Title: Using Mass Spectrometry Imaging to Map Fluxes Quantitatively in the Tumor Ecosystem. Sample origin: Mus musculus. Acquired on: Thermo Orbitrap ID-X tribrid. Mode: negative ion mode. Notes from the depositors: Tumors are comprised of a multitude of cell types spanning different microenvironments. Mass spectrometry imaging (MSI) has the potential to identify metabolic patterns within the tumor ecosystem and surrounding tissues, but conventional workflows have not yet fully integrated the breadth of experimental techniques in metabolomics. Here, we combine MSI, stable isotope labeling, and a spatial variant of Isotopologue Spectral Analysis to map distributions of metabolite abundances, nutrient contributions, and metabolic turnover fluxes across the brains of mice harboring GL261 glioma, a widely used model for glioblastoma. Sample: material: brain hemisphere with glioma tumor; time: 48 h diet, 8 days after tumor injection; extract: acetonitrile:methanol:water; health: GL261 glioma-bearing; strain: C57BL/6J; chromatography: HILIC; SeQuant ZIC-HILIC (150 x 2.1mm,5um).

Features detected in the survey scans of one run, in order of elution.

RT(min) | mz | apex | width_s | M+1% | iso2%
9.22 | 521.985 | 6.7e3 | 11 | 24 | -
9.22 | 75.962 | 4.1e3 | 9 | - | -
9.22 | 237.008 | 2.9e3 | 9 | - | -
9.22 | 117.019 | 2.5e3 | 21 | - | -
9.22 | 272.888 | 2.1e3 | 27 | - | -
9.25 | 86.975 | 2.7e4 | 10 | - | -
9.25 | 338.989 | 2.2e4 | 10 | - | -
9.25 | 133.014 | 7.3e3 | 10 | 9 | -
9.25 | 168.991 | 5.7e3 | 11 | - | -
9.25 | 256.872 | 2.9e3 | 65 | - | -
9.25 | 96.009 | 2.3e3 | 32 | - | -
9.25 | 91.040 | 2.3e3 | 8 | - | -
9.25 | 147.030 | 1.9e3 | 13 | - | -
9.25 | 116.035 | 1.8e3 | 40 | - | -
9.28 | 194.906 | 2.2e4 | 10 | - | -
9.28 | 95.980 | 9.2e3 | 69 | - | -
9.28 | 99.926 | 7.3e3 | 19 | - | -
9.28 | 352.925 | 4.1e3 | 151 | - | -
9.28 | 130.087 | 3.9e3 | 48 | - | -
9.28 | 117.929 | 3.4e3 | 31 | - | -
9.28 | 514.955 | 3.1e3 | 10 | - | -
9.28 | 154.062 | 2.3e3 | 31 | - | -
9.28 | 87.003 | 2.1e3 | 14 | - | -
9.31 | 175.960 | 8.4e3 | 17 | - | -
9.31 | 91.031 | 8.1e3 | 31 | - | -
9.31 | 99.020 | 3.5e3 | 21 | - | -
9.31 | 560.840 | 3.2e3 | 17 | - | -
9.31 | 746.816 | 2.1e3 | 56 | - | -
9.35 | 157.123 | 5.7e3 | 56 | - | -
9.35 | 83.025 | 5.5e3 | 14 | - | -
9.35 | 121.041 | 3.6e3 | 62 | - | -
9.35 | 121.029 | 3.1e3 | 35 | - | -
9.35 | 125.900 | 2.8e3 | 35 | - | -
9.35 | 116.072 | 2.8e3 | 33 | - | -
9.35 | 74.991 | 2.1e3 | 39 | - | -
9.35 | 394.872 | 1.8e3 | 39 | - | -
9.38 | 123.902 | 6.9e3 | 34 | - | -
9.38 | 75.962 | 5.1e3 | 10 | - | -
9.38 | 272.934 | 3.5e3 | 120 | - | -
9.41 | 526.886 | 3.7e4 | 160 | - | -
9.41 | 94.980 | 2.9e4 | 37 | - | -
9.41 | 86.975 | 2.5e4 | 72 | - | -
9.41 | 89.024 | 1.4e4 | 29 | - | -
9.41 | 176.961 | 1.0e4 | 21 | - | -
9.41 | 105.936 | 6.9e3 | 21 | - | -
9.41 | 550.832 | 6.6e3 | 25 | - | -
9.41 | 572.813 | 5.4e3 | 23 | - | -
9.41 | 351.924 | 5.2e3 | 135 | - | -
9.41 | 760.899 | 2.6e3 | 12 | - | -
9.44 | 350.914 | 1.8e4 | 58 | - | -
9.44 | 570.849 | 4.4e3 | 37 | - | -
9.44 | 144.975 | 3.4e3 | 52 | - | -
9.44 | 608.884 | 3.1e3 | 19 | - | -
9.44 | 99.926 | 3.1e3 | 10 | - | -
9.44 | 461.867 | 2.1e3 | 31 | - | -
9.44 | 196.926 | 1.8e3 | 70 | - | -
9.48 | 93.001 | 2.8e4 | 8 | - | -
9.48 | 92.022 | 7.1e3 | 23 | - | -
9.48 | 90.971 | 5.4e3 | 76 | - | -
9.48 | 102.056 | 3.5e3 | 70 | - | -
9.48 | 91.040 | 2.8e3 | 19 | - | -
9.51 | 96.970 | 8.1e3 | 31 | - | -
9.51 | 83.025 | 5.9e3 | 14 | - | -
9.51 | 549.849 | 5.2e3 | 52 | - | -
9.51 | 80.965 | 3.5e3 | 43 | - | -
9.51 | 74.025 | 2.7e3 | 21 | - | -
9.51 | 93.009 | 2.4e3 | 8 | - | -
9.51 | 117.019 | 2.2e3 | 8 | - | -
9.51 | 274.877 | 2.2e3 | 25 | - | -
9.51 | 571.829 | 2.0e3 | 17 | - | -
9.51 | 538.857 | 1.9e3 | 31 | - | -
9.54 | 174.988 | 7.4e3 | 10 | - | -
9.54 | 123.902 | 7.0e3 | 21 | - | -
9.54 | 99.020 | 3.5e3 | 10 | - | -
9.54 | 75.009 | 3.3e3 | 16 | - | -
9.54 | 173.009 | 2.2e3 | 29 | - | -
9.57 | 89.024 | 1.1e4 | 12 | - | -
9.57 | 105.936 | 6.5e3 | 8 | - | -
9.57 | 550.832 | 5.1e3 | 12 | - | -
9.57 | 93.019 | 4.6e3 | 44 | - | -
9.57 | 93.009 | 2.1e3 | 10 | - | -
9.57 | 142.051 | 2.0e3 | 69 | - | -
9.61 | 175.960 | 7.1e3 | 19 | - | -
9.61 | 125.900 | 2.9e3 | 14 | - | -
9.61 | 748.777 | 1.9e3 | 35 | - | -
9.61 | 111.009 | 1.9e3 | 10 | - | -
9.61 | 143.108 | 1.8e3 | 75 | - | -
9.64 | 176.961 | 9.1e3 | 23 | - | -
9.64 | 99.020 | 4.6e3 | 17 | - | -
9.64 | 90.971 | 4.5e3 | 12 | - | -
9.64 | 117.019 | 2.5e3 | 16 | - | -
9.64 | 106.965 | 2.4e3 | 23 | - | -
9.64 | 626.841 | 1.9e3 | 12 | - | -
9.64 | 244.872 | 1.9e3 | 23 | - | -
9.67 | 91.031 | 7.5e3 | 19 | - | -
9.67 | 112.937 | 7.0e3 | 8 | - | -
9.67 | 88.040 | 6.7e3 | 12 | - | -
9.70 | 100.986 | 6.3e3 | 25 | - | -
9.73 | 93.001 | 3.1e4 | 21 | - | -
9.73 | 92.034 | 2.9e4 | 47 | - | -
